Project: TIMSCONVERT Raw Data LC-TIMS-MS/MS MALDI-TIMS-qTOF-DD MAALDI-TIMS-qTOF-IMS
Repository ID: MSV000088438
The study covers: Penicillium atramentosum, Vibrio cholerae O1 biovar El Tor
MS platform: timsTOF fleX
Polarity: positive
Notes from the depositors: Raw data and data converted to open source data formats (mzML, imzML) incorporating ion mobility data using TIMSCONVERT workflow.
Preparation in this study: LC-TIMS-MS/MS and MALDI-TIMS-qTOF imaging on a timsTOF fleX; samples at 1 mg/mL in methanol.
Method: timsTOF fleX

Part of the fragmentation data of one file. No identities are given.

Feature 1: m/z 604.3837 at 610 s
tall (>20%) at m/z 604.387 121.068 475.234 263.168 163.078 177.127 531.296 207.105.
medium (5-20%) at m/z 264.168 475.245 531.307 122.068 531.281 191.127 476.213 121.083 570.305 532.312 264.176 263.114 265.171 533.297.

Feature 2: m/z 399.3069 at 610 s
tall (>20%) at m/z 399.310 303.293 399.313 303.298 107.074 303.290 107.072 107.069 271.156 357.214 101.061.
medium (5-20%) at m/z 312.191 123.119 107.071 317.169 239.184 129.968 148.040 104.070 127.146 363.330 383.250.

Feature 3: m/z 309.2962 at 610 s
tall (>20%) at m/z 309.294 97.104 127.112 165.171 139.113 183.119 109.065 164.156 95.085 292.263.
medium (5-20%) at m/z 266.281 97.102.
short (<5%) at m/z 112.129.

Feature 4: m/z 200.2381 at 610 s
tall (>20%) at m/z 200.241 200.238.
short (<5%) at m/z 116.144 116.146 117.149.

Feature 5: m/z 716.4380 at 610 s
tall (>20%) at m/z 105.072 133.087 103.078 716.431 716.443 716.448 106.075 716.435 394.022 557.020 177.113 716.439 131.089 103.075 267.169 329.886 443.294 330.222 480.066 213.141 695.455 338.230.

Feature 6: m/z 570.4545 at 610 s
tall (>20%) at m/z 570.456 371.228 570.460 371.234 372.230 570.452 145.102 163.076 205.114 177.113 553.423 233.195 133.091 535.288.
medium (5-20%) at m/z 513.307 528.066 111.046 371.237 480.094 400.286 517.246 553.212.

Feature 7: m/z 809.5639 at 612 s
tall (>20%) at m/z 809.559 809.564 809.555 809.568 753.034 305.266 227.158 777.598 133.085 133.089 807.358.
medium (5-20%) at m/z 225.186 482.399 791.438 807.618 449.256.
short (<5%) at m/z 807.609.

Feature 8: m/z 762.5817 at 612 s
tall (>20%) at m/z 760.581 133.087 177.117 134.099 762.583.
medium (5-20%) at m/z 547.336 117.094 133.092 689.454 760.546 415.258 744.563 760.372 646.277.

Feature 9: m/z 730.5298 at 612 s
tall (>20%) at m/z 103.041 730.529 730.538 730.534 103.039 133.089 133.087.
medium (5-20%) at m/z 730.525 177.115 517.282 518.285 519.300 131.075 163.100 517.286 115.111 104.043 175.095 155.181 631.478 650.055 433.296.

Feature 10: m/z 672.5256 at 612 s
tall (>20%) at m/z 672.522 672.530 133.089 672.526 672.534 133.087.
medium (5-20%) at m/z 459.289 672.518 459.286 459.283 459.279 459.276 460.286 461.269 133.085 255.233 590.075 416.212 567.452 461.283 134.092 460.292.

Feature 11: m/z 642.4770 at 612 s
tall (>20%) at m/z 103.041 642.486 642.482 642.478 103.039 103.042 429.237 642.474 103.038 429.233 429.240 133.089 131.071.
medium (5-20%) at m/z 642.470 103.076 103.044 383.231 211.098 133.087 116.071 595.226 177.121.

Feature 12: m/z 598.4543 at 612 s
tall (>20%) at m/z 103.041 598.450 598.457 598.454 385.211 385.207 103.039 598.461 385.214.
medium (5-20%) at m/z 103.042 133.087 598.446 103.038 385.204 386.210 385.217 103.078 385.201 105.070 147.069 133.089 147.067.

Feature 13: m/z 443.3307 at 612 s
tall (>20%) at m/z 361.176 136.924 379.183 443.337 362.180.
medium (5-20%) at m/z 154.933 362.174 443.330 379.192 397.190.
short (<5%) at m/z 380.187 402.204 299.047 354.995 427.301 363.164 135.082 97.102 190.952 347.337 363.185 138.925.

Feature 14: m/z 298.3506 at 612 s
tall (>20%) at m/z 298.351 298.348 111.116.
medium (5-20%) at m/z 214.264 123.082 265.258 139.149 179.144 253.257.

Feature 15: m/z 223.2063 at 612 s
tall (>20%) at m/z 223.205 223.210 223.208 126.100 125.100.
medium (5-20%) at m/z 112.088 205.197.

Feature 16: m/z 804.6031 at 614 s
tall (>20%) at m/z 133.089 804.603 804.612 804.594 133.085 133.091 804.607 804.599 177.117.
medium (5-20%) at m/z 131.069 117.093 449.266 330.308 213.933 177.113 229.147 340.258 707.487 720.357 538.136 591.365 707.471.

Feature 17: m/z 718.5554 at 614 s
tall (>20%) at m/z 716.553 133.089.
medium (5-20%) at m/z 718.564 503.314 503.307 504.314 221.144 131.163 177.115.
short (<5%) at m/z 134.093 131.071 118.094 265.168 504.335 99.117 159.103 699.528 332.094.

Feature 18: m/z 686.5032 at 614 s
tall (>20%) at m/z 103.041 686.511 686.503 686.507 133.087 686.499 105.070 103.042 455.244.
medium (5-20%) at m/z 103.039 134.090 133.085 133.089 473.245 474.263 645.441 99.118 429.250 149.074 107.072 131.066 474.270.

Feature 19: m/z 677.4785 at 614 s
tall (>20%) at m/z 677.486 677.477 677.482.
medium (5-20%) at m/z 462.288 294.200 601.973 675.546.

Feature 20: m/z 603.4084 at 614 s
tall (>20%) at m/z 603.412 603.416 603.408 603.404.
medium (5-20%) at m/z 281.188 520.086 546.287 601.484 111.119 227.135 213.114 400.280 359.173 359.161.
short (<5%) at m/z 221.140 384.287 174.064 538.118 315.183 601.461 442.329 583.376.

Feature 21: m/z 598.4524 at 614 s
tall (>20%) at m/z 103.041 598.450 385.211 598.457 598.461 598.454 103.039 105.070.
medium (5-20%) at m/z 177.115 385.214 385.217 559.189 104.044 133.085 581.431 251.152 177.117 415.264 177.113 186.170 387.217 131.075.

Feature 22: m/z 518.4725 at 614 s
tall (>20%) at m/z 518.479 518.465 134.099 211.189 198.151 169.055 358.194 518.469 438.158 435.209 212.185 198.153 438.162 516.459.
medium (5-20%) at m/z 518.476 379.165 321.323 131.002 434.000 441.117 438.132 461.137.

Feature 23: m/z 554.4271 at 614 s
tall (>20%) at m/z 341.183 554.428 554.424 103.041 341.180 103.042 341.186 554.431 342.185 103.039.
medium (5-20%) at m/z 342.191 103.038 133.087 103.044 554.435 104.043 134.090 342.188 341.192 121.085 207.121 119.074.

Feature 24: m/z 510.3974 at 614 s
tall (>20%) at m/z 297.159 297.156 103.041 510.401 297.154 103.039 103.042.
medium (5-20%) at m/z 133.089 298.165 510.404 103.038 133.087 235.120 298.160 147.067 510.397 177.115 279.148 298.163 131.071 493.373.
short (<5%) at m/z 103.078.

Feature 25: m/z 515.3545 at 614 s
tall (>20%) at m/z 515.357 515.361 515.350 515.354.
medium (5-20%) at m/z 147.084 429.168 460.255 383.244 403.232 117.071 382.996.
short (<5%) at m/z 460.269.

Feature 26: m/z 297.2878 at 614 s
tall (>20%) at m/z 297.290 97.101 121.068 254.287.
medium (5-20%) at m/z 253.255 121.102.

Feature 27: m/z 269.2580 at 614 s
tall (>20%) at m/z 186.226 186.222 186.219 186.224 184.211.
medium (5-20%) at m/z 226.257 186.228 114.130 100.114 158.160 186.150 187.230 236.890.

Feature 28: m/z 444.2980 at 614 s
tall (>20%) at m/z 347.320 347.317 348.322 151.098 347.323 347.314.
medium (5-20%) at m/z 151.100 348.325 348.328 348.319.
short (<5%) at m/z 133.091 200.241.

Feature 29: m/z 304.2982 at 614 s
tall (>20%) at m/z 304.301 213.238.
medium (5-20%) at m/z 212.240.
short (<5%) at m/z 212.236.

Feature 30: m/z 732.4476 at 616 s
tall (>20%) at m/z 105.072 105.070 133.087 505.916 732.453 732.457 449.795 121.069 463.961 102.069 567.332 146.099 117.100 133.103 105.080 726.503 229.211 219.163 133.089 730.534.
medium (5-20%) at m/z 730.521 153.117.

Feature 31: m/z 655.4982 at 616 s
tall (>20%) at m/z 459.283 459.286 459.289 133.089.
medium (5-20%) at m/z 459.279 460.279 371.246 460.286 134.092 309.194 131.073 639.413 133.087 508.090 461.293 416.263 221.140 249.135 443.277.
short (<5%) at m/z 415.258 460.421 327.208.

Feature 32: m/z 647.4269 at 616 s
tall (>20%) at m/z 105.070 457.219 467.197 122.069 251.144 544.032 107.085 647.426 615.302 163.076 531.299 329.163 200.031 645.369 607.102 244.922 459.283 574.070 133.089 514.378 645.502 647.434.

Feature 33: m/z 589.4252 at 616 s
tall (>20%) at m/z 589.430 589.422 589.426.
medium (5-20%) at m/z 427.310 263.168 208.110 121.068 177.132.
short (<5%) at m/z 163.076 95.085 428.307 291.164 111.016 587.483 381.294 373.234 427.314 413.289 264.168 587.399.

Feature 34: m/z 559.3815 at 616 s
tall (>20%) at m/z 559.380 559.384 559.388 559.376.
medium (5-20%) at m/z 158.906 215.030 413.286.
short (<5%) at m/z 281.251 345.194 557.446 100.077 301.065 344.182 507.200 557.379 472.122 169.931 130.163 519.239 414.296 541.367 373.231.

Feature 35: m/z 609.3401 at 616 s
tall (>20%) at m/z 609.342 609.339 609.346.
medium (5-20%) at m/z 338.227 264.179 109.078 182.123.
short (<5%) at m/z 594.293 105.072 607.172.

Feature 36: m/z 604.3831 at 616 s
tall (>20%) at m/z 177.132 604.391 263.168 604.379 163.078 475.234 207.105 219.142.
medium (5-20%) at m/z 475.224 121.068 531.296 476.241 178.134 314.171 402.274 189.114 318.214 207.101 310.203 208.107 264.176 415.239.

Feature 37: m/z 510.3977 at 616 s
tall (>20%) at m/z 297.159 297.154 298.160 297.156 103.039 510.401 103.041 103.042 328.209 95.088 104.043 177.113 510.404.
medium (5-20%) at m/z 175.076 429.158 510.394 195.128 175.104 280.145 175.099 103.044 103.038.

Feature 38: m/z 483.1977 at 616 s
tall (>20%) at m/z 361.173 380.193 379.183 283.181 388.125 380.190 136.923 172.944 379.189 361.176 397.197 362.180 379.177.
medium (5-20%) at m/z 177.117 136.926 361.182 362.893 420.212 402.204 400.191.
short (<5%) at m/z 397.190.

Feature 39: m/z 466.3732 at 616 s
tall (>20%) at m/z 253.131 133.089 369.303.
medium (5-20%) at m/z 103.042 235.122 253.129 119.078 121.087 103.041 207.126 451.442 235.118 121.088 107.071 134.090 158.005 451.365 103.044 163.020 425.203 208.128 131.966.

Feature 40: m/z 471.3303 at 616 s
tall (>20%) at m/z 471.332 471.329 471.336.
medium (5-20%) at m/z 429.168 111.116 142.940 204.912 124.934 144.936 429.161 429.181 415.190 450.191 430.210 419.134 327.199.
short (<5%) at m/z 420.209 429.155 419.131 354.272.

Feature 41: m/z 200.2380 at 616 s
tall (>20%) at m/z 200.241 200.238.
medium (5-20%) at m/z 116.146 116.144.
short (<5%) at m/z 116.142.

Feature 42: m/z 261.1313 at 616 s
tall (>20%) at m/z 261.131 261.133.
medium (5-20%) at m/z 201.888 160.910 107.085 219.992.

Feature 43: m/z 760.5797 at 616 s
tall (>20%) at m/z 760.577 133.102 133.089 760.585 117.096 708.375 716.350 743.559.
medium (5-20%) at m/z 743.472 680.450.

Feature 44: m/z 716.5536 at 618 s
tall (>20%) at m/z 716.553 716.549 716.557 133.091 130.161 130.159 133.085 133.087 133.089.
medium (5-20%) at m/z 699.507 504.307 540.422 503.314 117.093 177.113 227.132 505.315 684.442.
short (<5%) at m/z 698.462 532.276 504.311.

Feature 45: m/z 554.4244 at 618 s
tall (>20%) at m/z 103.041 341.186 341.189 341.183 554.428 103.039 103.042 133.087 103.038.
medium (5-20%) at m/z 554.431 341.177 342.191 295.179 193.943 316.250 554.424 538.415 134.092 103.078 270.894 341.180 342.185.

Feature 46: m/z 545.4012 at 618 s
tall (>20%) at m/z 545.408 545.404 545.401.
medium (5-20%) at m/z 400.277 327.253.
short (<5%) at m/z 529.385 543.457 330.224.

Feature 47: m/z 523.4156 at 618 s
tall (>20%) at m/z 327.202 365.197 177.113 327.208 239.152 221.140.
medium (5-20%) at m/z 482.149 136.928 327.210 327.205 328.203 221.161 361.176 419.872 131.071.

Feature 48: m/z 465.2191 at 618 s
tall (>20%) at m/z 253.131 253.129 103.039 207.124 253.134.
medium (5-20%) at m/z 103.041 133.089 253.121 131.071 235.120 207.128 133.085 207.126 103.054 235.118 449.350 235.115 119.073 303.232 441.359 95.087 449.360.

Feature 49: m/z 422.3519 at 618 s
tall (>20%) at m/z 209.107 209.105 103.041 209.102 209.100 133.087 163.098 163.100.
medium (5-20%) at m/z 163.104 209.112 191.092 191.094 113.097 103.039 104.041 239.152 405.316 191.099 101.060 149.024 211.107 164.099.

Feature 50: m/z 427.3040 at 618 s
tall (>20%) at m/z 427.307 427.304 427.310 427.301 347.317 151.100.
medium (5-20%) at m/z 347.320 151.096 369.188 367.195 409.315 348.304 348.325 385.183 347.323 111.118 133.087.
short (<5%) at m/z 133.089 376.256 100.115 141.165 151.101.

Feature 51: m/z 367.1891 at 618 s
tall (>20%) at m/z 367.192 367.189 142.942.
medium (5-20%) at m/z 142.940 107.085 100.114 168.062 227.201 112.991 145.052 105.069 328.206 349.299 159.111 327.196.

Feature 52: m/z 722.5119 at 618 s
tall (>20%) at m/z 101.061 173.118 173.121 101.060 245.180 104.043 102.065 173.114.
medium (5-20%) at m/z 101.058 722.509 716.579 101.064 117.093 133.089 127.114 717.590 717.560 722.513 255.230 718.547 718.568 675.385.

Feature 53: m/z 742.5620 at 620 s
tall (>20%) at m/z 101.063 101.061.
medium (5-20%) at m/z 102.065 723.524 740.558 173.116 245.175 247.178 742.559 173.123 723.533 389.290 724.532.

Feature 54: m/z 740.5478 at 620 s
tall (>20%) at m/z 101.061.
medium (5-20%) at m/z 173.121 102.063 723.537.
short (<5%) at m/z 129.085 102.082 173.112 591.181 175.124 740.558 245.187 317.231 632.424.

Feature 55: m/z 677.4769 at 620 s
tall (>20%) at m/z 677.486 677.477 361.176 677.482 494.388 459.266.
medium (5-20%) at m/z 597.198 675.349.

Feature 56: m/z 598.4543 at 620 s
tall (>20%) at m/z 103.039 385.211 598.457 103.041 598.454 103.044 385.214 99.046.
medium (5-20%) at m/z 598.450 131.073 105.070 437.299 207.126 205.089 416.260 518.062 577.274 379.232 557.140 525.111 583.445 415.264.

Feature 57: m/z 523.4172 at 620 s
tall (>20%) at m/z 327.205 327.202 327.208 327.199 327.210 177.113 133.087.
medium (5-20%) at m/z 99.118 177.001 309.199 501.228 153.984 441.127 313.253 283.181 521.387 133.091 428.141 217.934 309.197 133.085 171.103.

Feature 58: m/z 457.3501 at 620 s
tall (>20%) at m/z 457.351 457.347 457.354.
short (<5%) at m/z 140.916 154.933 113.994 441.356 158.906 96.982 315.146 361.176 376.149 442.326.

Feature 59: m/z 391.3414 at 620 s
tall (>20%) at m/z 149.024 149.022 167.035 149.026 269.250.
medium (5-20%) at m/z 150.027 151.028 309.141 349.181 195.126 150.029 150.031 311.192 344.311.

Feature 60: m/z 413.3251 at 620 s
tall (>20%) at m/z 413.325 413.328.
short (<5%) at m/z 395.360 100.079 119.076 395.221 158.074 341.163 133.091 373.191 97.972 411.178 397.294 361.176 97.065.

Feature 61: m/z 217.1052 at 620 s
tall (>20%) at m/z 217.107 217.105.
medium (5-20%) at m/z 133.932 134.009 134.944 118.971 154.893 116.932.

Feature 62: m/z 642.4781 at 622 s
tall (>20%) at m/z 103.041 642.478 642.486 103.039 642.482 103.042 642.470.
medium (5-20%) at m/z 625.449 103.038 99.046 104.046 120.077 133.083 191.040 559.133 103.079 429.233 109.103 235.122 221.142 323.263 133.089.

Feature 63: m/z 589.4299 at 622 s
tall (>20%) at m/z 263.170 207.105 177.129 207.103 163.080 101.061 121.068 121.069 537.044 177.132 570.358 207.101 208.107 163.078 589.426 263.160 476.230 537.048 163.076 263.168 295.152 475.238.
